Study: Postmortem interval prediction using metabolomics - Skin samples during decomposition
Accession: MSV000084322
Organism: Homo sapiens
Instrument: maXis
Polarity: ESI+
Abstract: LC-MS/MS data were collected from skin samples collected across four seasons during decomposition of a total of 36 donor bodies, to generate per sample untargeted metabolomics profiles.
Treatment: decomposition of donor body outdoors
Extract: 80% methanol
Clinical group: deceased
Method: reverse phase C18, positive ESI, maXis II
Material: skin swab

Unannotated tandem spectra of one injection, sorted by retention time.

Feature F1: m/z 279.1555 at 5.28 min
large (> 10 %): [279.1570, 233.2206, 95.0881, 261.2133, 127.1209, 175.1060]
small (≤ 10 %): [97.1051, 263.1576, 101.0622, 181.1151, 125.0732, 233.1362, 135.1225, 221.1510, 263.1932, 119.0717, 209.1600, 167.1242]

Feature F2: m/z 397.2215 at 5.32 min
large (> 10 %): [395.1527, 397.2197, 283.1204, 395.2542, 371.2105, 243.0979, 359.0439, 111.0821, 369.1959, 123.0423, 113.0915, 380.4005, 261.1155, 270.0415, 395.0752, 99.0320, 101.0585, 125.0969]

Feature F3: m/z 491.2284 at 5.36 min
large (> 10 %): [488.3239, 271.1171, 489.2520, 458.3652, 261.0979, 337.0988, 375.1046, 488.3624, 489.3110, 267.1321, 427.0753, 165.1024, 281.1416, 249.1217, 291.1631, 316.1459, 170.1144, 371.1612]

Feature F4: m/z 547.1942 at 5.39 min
large (> 10 %): [337.1057, 338.1150, 233.0761]
small (≤ 10 %): [545.3094, 213.0999, 428.0698, 227.1330, 377.1916]

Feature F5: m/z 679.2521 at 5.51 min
large (> 10 %): [365.1353, 337.1047, 366.1397, 338.1054]
small (≤ 10 %): [363.1147]

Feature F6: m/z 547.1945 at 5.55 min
large (> 10 %): [337.1040, 338.1070, 233.0783]
small (≤ 10 %): [545.1697, 545.3020]

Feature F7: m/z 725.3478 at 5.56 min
large (> 10 %): [411.2316, 337.1034, 412.2354]
small (≤ 10 %): [409.2361, 395.1481, 723.4122, 725.3464, 257.1364, 99.0436, 227.1148, 337.2365, 427.2470, 723.3594, 353.2022, 565.3138, 347.1443, 410.1935, 157.0971]

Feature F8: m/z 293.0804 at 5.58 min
large (> 10 %): [107.0914, 105.0330, 147.0768, 193.0780, 163.1345, 277.2201, 277.1831, 150.0637, 285.0508, 191.0627, 237.1596, 213.0345, 205.1125, 275.1459, 149.0541, 183.0840, 239.1751, 95.0539]

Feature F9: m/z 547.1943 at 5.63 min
large (> 10 %): [337.1056, 338.1050, 233.0809]
small (≤ 10 %): [545.1819]

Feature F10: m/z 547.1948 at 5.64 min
large (> 10 %): [337.1046, 338.1088, 545.1694, 233.0769]
small (≤ 10 %): [545.3603, 337.2338]

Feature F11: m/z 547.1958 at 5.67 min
large (> 10 %): [337.1058, 338.1070, 545.3636, 545.1830, 233.0757]
small (≤ 10 %): [339.1122]

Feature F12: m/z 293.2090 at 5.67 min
large (> 10 %): [293.2069, 253.1391, 235.1224, 267.0133, 233.0662, 123.1165, 215.0027, 264.0704, 179.0067, 195.1060, 119.0877, 251.1658, 177.0849]
small (≤ 10 %): [271.0860, 131.0741, 175.0980, 237.1304, 211.1352]
